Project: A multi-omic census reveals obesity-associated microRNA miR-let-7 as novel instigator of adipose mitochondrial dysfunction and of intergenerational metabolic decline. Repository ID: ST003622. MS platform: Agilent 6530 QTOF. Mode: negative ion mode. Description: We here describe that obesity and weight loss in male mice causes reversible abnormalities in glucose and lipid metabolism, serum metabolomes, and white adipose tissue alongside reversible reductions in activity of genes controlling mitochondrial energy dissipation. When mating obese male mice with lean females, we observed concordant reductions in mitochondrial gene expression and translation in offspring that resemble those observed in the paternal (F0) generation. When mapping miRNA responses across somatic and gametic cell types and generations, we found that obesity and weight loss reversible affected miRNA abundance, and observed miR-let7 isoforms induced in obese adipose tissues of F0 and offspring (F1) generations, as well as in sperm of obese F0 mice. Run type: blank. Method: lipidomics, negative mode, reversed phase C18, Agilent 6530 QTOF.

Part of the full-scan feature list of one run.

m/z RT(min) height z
453.397 5.61 1.5e3 1
575.429 5.61 1.0e3 -
401.134 5.61 1.0e3 -
160.063 5.61 9.1e2 -
297.250 5.61 9.1e2 -
233.033 5.62 1.6e3 -
219.008 5.62 1.2e3 -
744.998 5.62 9.4e2 -
195.997 5.63 1.3e3 -
280.983 5.63 1.0e3 -
449.002 5.64 1.3e3 -
403.009 5.64 1.2e3 -
619.022 5.65 1.1e3 -
221.003 5.66 1.2e3 -
791.019 5.67 1.4e3 -
255.016 5.67 1.1e3 -
378.102 5.67 9.7e2 -
352.214 5.67 9.6e2 -
253.036 5.68 1.4e3 -
284.272 5.68 1.0e3 -
203.034 5.69 1.2e3 -
301.011 5.69 9.3e2 -
158.941 5.70 1.5e3 -
305.161 5.70 9.7e2 -
297.085 5.70 9.2e2 -
401.138 5.71 1.1e3 -
223.139 5.72 1.6e3 -
217.168 5.72 9.5e2 -
531.005 5.74 1.0e3 -
180.977 5.74 9.1e2 -
744.996 5.75 1.0e3 -
669.008 5.75 1.3e3 -
455.108 5.75 1.0e3 -
202.035 5.76 1.1e3 -
1136.710 5.77 1.3e3 1
337.233 5.77 1.3e3 -
203.032 5.77 1.2e3 -
157.126 5.77 1.1e3 -
365.034 5.77 9.1e2 -
234.979 5.78 9.2e2 -
283.039 5.79 1.4e3 -
1135.707 5.80 1.7e3 -
197.054 5.80 1.6e3 -
403.124 5.80 1.0e3 -
319.236 5.80 9.9e2 -
253.034 5.81 1.3e3 -
701.020 5.81 9.2e2 -
441.252 5.82 1.1e3 -
220.999 5.82 1.0e3 -
449.007 5.82 1.0e3 -
160.064 5.82 9.1e2 -
285.186 5.83 1.5e3 -
546.019 5.83 9.9e2 -
277.188 5.84 1.4e3 -
587.002 5.84 1.1e3 -
301.008 5.84 1.1e3 -
227.205 5.85 1.2e3 -
401.136 5.85 1.1e3 -
362.988 5.85 1.1e3 -
280.983 5.85 1.1e3 -
430.160 5.87 1.3e3 -
300.015 5.87 1.2e3 -
219.007 5.87 1.2e3 -
253.039 5.87 1.1e3 -
240.982 5.87 1.1e3 -
159.081 5.88 1.5e3 -
181.074 5.88 1.4e3 -
223.145 5.89 1.5e3 -
340.128 5.89 1.3e3 -
475.214 5.89 1.1e3 -
239.002 5.89 9.8e2 -
362.984 5.90 1.1e3 -
255.017 5.90 1.0e3 -
983.008 5.90 1.5e3 -
171.104 5.90 1.2e3 -
337.233 5.91 1.5e3 -
673.429 5.91 1.3e3 -
311.173 5.91 1.2e3 -
321.012 5.91 1.1e3 -
489.282 5.92 1.4e3 -
221.003 5.92 1.3e3 -
155.034 5.92 1.0e3 -
467.410 5.92 9.6e2 -
282.257 5.94 1.6e3 -
158.942 5.94 1.5e3 -
417.039 5.94 1.2e3 -
219.010 5.95 1.2e3 -
403.129 5.95 9.6e2 -
102.936 5.95 9.5e2 -
180.977 5.96 1.1e3 -
903.497 5.97 1.2e3 1
142.119 5.97 9.7e2 -
138.023 5.98 1.3e3 -
179.063 5.98 1.1e3 -
421.160 5.99 1.6e3 -
305.160 5.99 1.3e3 -
369.363 5.99 9.7e2 -
269.094 5.99 1.2e3 -
447.038 5.99 1.0e3 -
96.969 6.00 9.7e2 -
577.450 6.01 1.5e3 -
202.039 6.01 1.1e3 -
409.316 6.01 9.5e2 -
397.229 6.02 1.4e3 -
455.108 6.02 1.1e3 -
638.472 6.02 1.1e3 -
656.886 6.02 9.5e2 -
520.910 6.02 9.1e2 -
253.034 6.03 1.6e3 -
464.019 6.03 1.2e3 -
403.016 6.03 1.0e3 -
155.003 6.04 1.6e3 -
269.248 6.04 1.4e3 -
171.101 6.04 1.3e3 -
826.990 6.04 1.0e3 -
216.940 6.04 9.1e2 -
362.987 6.05 1.1e3 -
253.038 6.06 1.3e3 -
337.233 6.06 1.2e3 -
221.004 6.07 1.2e3 -
157.087 6.07 1.1e3 -
134.049 6.07 9.1e2 -
301.006 6.08 9.5e2 -
98.943 6.09 1.1e3 -
225.013 6.09 1.7e3 -
543.439 6.09 1.0e3 -
159.115 6.09 9.7e2 -
255.015 6.09 9.2e2 -
179.061 6.10 1.4e3 -
509.379 6.11 1.2e3 -
203.028 6.11 1.0e3 -
269.090 6.11 1.0e3 -
203.033 6.13 1.3e3 -
118.973 6.13 9.6e2 -
291.199 6.14 1.5e3 -
449.000 6.14 1.4e3 -
181.073 6.14 1.3e3 -
382.018 6.14 1.1e3 -
595.544 6.14 1.2e3 1
415.309 6.15 1.6e3 -
311.171 6.15 1.2e3 -
401.136 6.15 1.1e3 -
202.036 6.15 1.1e3 -
297.246 6.15 9.8e2 -
155.032 6.15 9.5e2 -
397.224 6.15 9.1e2 -
300.013 6.17 1.3e3 -
587.005 6.17 1.2e3 -
161.048 6.17 1.0e3 -
455.111 6.17 9.4e2 -
352.216 6.18 9.1e2 -
305.216 6.19 1.5e3 -
531.006 6.19 9.7e2 -
444.987 6.20 1.2e3 -
255.012 6.21 1.3e3 -
417.323 6.21 9.2e2 -
337.235 6.22 1.2e3 -
375.182 6.22 1.2e3 -
397.232 6.23 1.2e3 -
179.060 6.23 1.0e3 -
146.973 6.23 1.4e3 -
505.003 6.23 1.2e3 -
1227.747 6.23 9.7e2 -
291.203 6.24 1.3e3 -
937.580 6.24 1.3e3 1
253.038 6.24 1.2e3 -
195.996 6.24 1.1e3 -
234.980 6.24 1.1e3 -
341.116 6.25 1.5e3 -
181.076 6.25 1.1e3 -
96.973 6.25 9.9e2 -
463.381 6.26 9.8e2 -
171.137 6.26 9.3e2 -
300.016 6.27 1.2e3 -
155.035 6.27 1.0e3 -
305.220 6.28 1.5e3 -
489.283 6.29 1.5e3 -
337.234 6.30 1.4e3 -
449.006 6.30 9.9e2 -
280.981 6.30 9.1e2 -
744.989 6.31 1.1e3 -
311.173 6.31 1.0e3 -
240.980 6.31 1.0e3 -
247.175 6.32 1.2e3 -
613.007 6.32 1.2e3 -
283.036 6.33 1.3e3 -
203.033 6.33 1.2e3 -
597.428 6.33 1.1e3 -
873.024 6.33 1.0e3 -
102.937 6.33 9.6e2 -
159.114 6.33 9.2e2 -
247.172 6.34 1.6e3 -
1191.769 6.34 1.3e3 1
219.012 6.34 1.1e3 -
179.062 6.35 1.3e3 -
449.000 6.35 1.1e3 -
225.008 6.36 1.7e3 -
282.256 6.36 1.6e3 -
423.142 6.36 1.2e3 -
269.246 6.36 1.2e3 -
